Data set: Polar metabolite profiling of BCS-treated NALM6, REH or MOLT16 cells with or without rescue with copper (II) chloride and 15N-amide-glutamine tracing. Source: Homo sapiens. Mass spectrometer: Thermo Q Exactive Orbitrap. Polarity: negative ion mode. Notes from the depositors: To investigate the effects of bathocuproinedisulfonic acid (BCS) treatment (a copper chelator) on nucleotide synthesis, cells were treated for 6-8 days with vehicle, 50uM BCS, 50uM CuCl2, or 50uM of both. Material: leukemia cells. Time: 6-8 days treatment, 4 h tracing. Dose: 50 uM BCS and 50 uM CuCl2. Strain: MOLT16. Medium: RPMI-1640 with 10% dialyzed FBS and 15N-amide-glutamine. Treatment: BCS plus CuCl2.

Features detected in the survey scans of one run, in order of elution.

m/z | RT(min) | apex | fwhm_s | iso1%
404.046 | 7.89 | 3.7e5 | 7 | -
625.950 | 7.89 | 3.4e5 | 4 | -
102.020 | 7.89 | 3.2e5 | 16 | -
424.055 | 7.89 | 3.0e5 | 19 | -
217.017 | 7.89 | 2.5e5 | 16 | -
325.999 | 7.89 | 2.4e5 | 10 | -
125.026 | 7.89 | 2.2e5 | 44 | -
272.090 | 7.89 | 2.2e5 | 9 | -
215.021 | 7.89 | 2.0e5 | 6 | -
161.037 | 7.89 | 1.9e5 | 25 | -
306.967 | 7.89 | 1.7e5 | 9 | -
294.010 | 7.89 | 1.7e5 | 12 | -
383.969 | 7.89 | 1.6e5 | 5 | -
365.976 | 7.89 | 1.5e5 | 9 | -
460.092 | 7.89 | 1.5e5 | 17 | -
364.053 | 7.91 | 5.1e5 | 9 | -
505.066 | 7.91 | 4.7e5 | 12 | -
294.994 | 7.91 | 4.6e5 | 6 | -
291.009 | 7.91 | 3.2e5 | 5 | -
504.083 | 7.91 | 2.8e5 | 10 | 18
377.074 | 7.91 | 1.9e5 | 12 | -
390.050 | 7.91 | 1.9e6 | 6 | 14
87.009 | 7.91 | 1.5e6 | 7 | -
209.031 | 7.91 | 1.4e6 | 19 | -
382.064 | 7.91 | 9.3e5 | 12 | 17
201.042 | 7.91 | 9.2e5 | 21 | -
229.978 | 7.91 | 7.8e5 | 14 | -
389.054 | 7.91 | 5.7e5 | 13 | -
305.052 | 7.91 | 5.4e5 | 14 | -
168.014 | 7.91 | 5.1e5 | 43 | -
112.990 | 7.91 | 5.0e5 | 24 | -
130.024 | 7.91 | 4.9e5 | 7 | -
151.998 | 7.91 | 4.5e5 | 6 | -
100.041 | 7.91 | 4.0e5 | 40 | -
76.970 | 7.91 | 3.9e5 | 22 | -
189.006 | 7.91 | 3.8e5 | 16 | -
405.061 | 7.91 | 3.7e5 | 6 | 24
183.031 | 7.91 | 3.4e5 | 40 | -
422.005 | 7.91 | 3.2e5 | 13 | -
409.026 | 7.91 | 2.8e5 | 10 | -
132.032 | 7.91 | 2.7e5 | 45 | -
217.036 | 7.91 | 2.7e5 | 31 | -
403.033 | 7.91 | 2.5e5 | 16 | -
249.043 | 7.91 | 2.4e5 | 5 | -
193.025 | 7.91 | 1.9e5 | 6 | -
245.031 | 7.91 | 1.9e5 | 19 | -
421.044 | 7.91 | 1.6e5 | 4 | -
163.064 | 7.91 | 1.6e5 | 22 | -
137.026 | 7.91 | 1.5e5 | 29 | -
142.016 | 7.94 | 2.4e5 | 15 | -
207.035 | 7.94 | 2.1e5 | 12 | -
80.965 | 7.96 | 1.9e6 | 40 | -
106.042 | 7.96 | 1.7e6 | 15 | -
189.053 | 7.96 | 6.3e5 | 34 | -
262.058 | 7.96 | 4.5e5 | 13 | -
81.046 | 7.96 | 3.5e5 | 43 | -
616.087 | 7.96 | 3.2e5 | 9 | 10
99.020 | 7.96 | 3.2e5 | 18 | -
419.036 | 7.96 | 2.3e5 | 12 | 29
322.981 | 7.96 | 1.8e5 | 14 | -
95.025 | 7.96 | 1.7e5 | 12 | -
395.178 | 7.96 | 1.7e5 | 6 | -
164.058 | 7.96 | 1.7e5 | 10 | -
131.037 | 7.96 | 1.5e5 | 16 | -
403.061 | 7.98 | 2.1e6 | 9 | 20
381.079 | 7.98 | 9.1e5 | 13 | 18
331.049 | 7.98 | 7.4e5 | 14 | 14
408.060 | 7.98 | 6.0e5 | 12 | -
357.095 | 7.98 | 2.2e5 | 13 | -
400.074 | 7.98 | 2.1e5 | 12 | -
399.090 | 7.98 | 2.0e5 | 13 | -
364.070 | 7.98 | 1.9e5 | 9 | -
229.987 | 7.99 | 1.5e6 | 3 | -
86.025 | 7.99 | 6.7e5 | 37 | -
172.959 | 7.99 | 6.4e5 | 16 | -
234.063 | 7.99 | 4.5e5 | 13 | -
232.047 | 7.99 | 2.6e5 | 13 | -
407.064 | 7.99 | 2.1e5 | 8 | -
398.968 | 7.99 | 1.9e5 | 7 | -
350.055 | 7.99 | 1.8e5 | 6 | -
93.035 | 7.99 | 1.8e5 | 13 | -
351.979 | 7.99 | 1.7e5 | 6 | -
389.066 | 7.99 | 1.5e5 | 13 | -
433.080 | 8.01 | 1.2e6 | 7 | 15
477.070 | 8.01 | 1.2e6 | 4 | 15
276.042 | 8.01 | 1.1e6 | 3 | -
375.039 | 8.01 | 1.0e6 | 3 | -
377.053 | 8.01 | 8.6e5 | 6 | -
361.058 | 8.01 | 6.3e5 | 7 | -
161.011 | 8.01 | 5.3e5 | 22 | -
233.048 | 8.01 | 4.5e5 | 3 | -
303.037 | 8.01 | 4.5e5 | 13 | -
333.028 | 8.01 | 3.7e5 | 3 | -
177.042 | 8.01 | 3.4e5 | 18 | -
476.072 | 8.01 | 3.0e5 | 3 | -
432.084 | 8.01 | 3.0e5 | 8 | -
495.081 | 8.01 | 3.0e5 | 7 | -
249.043 | 8.01 | 3.0e5 | 5 | -
393.050 | 8.01 | 2.9e5 | 7 | -
345.028 | 8.01 | 2.5e5 | 3 | -
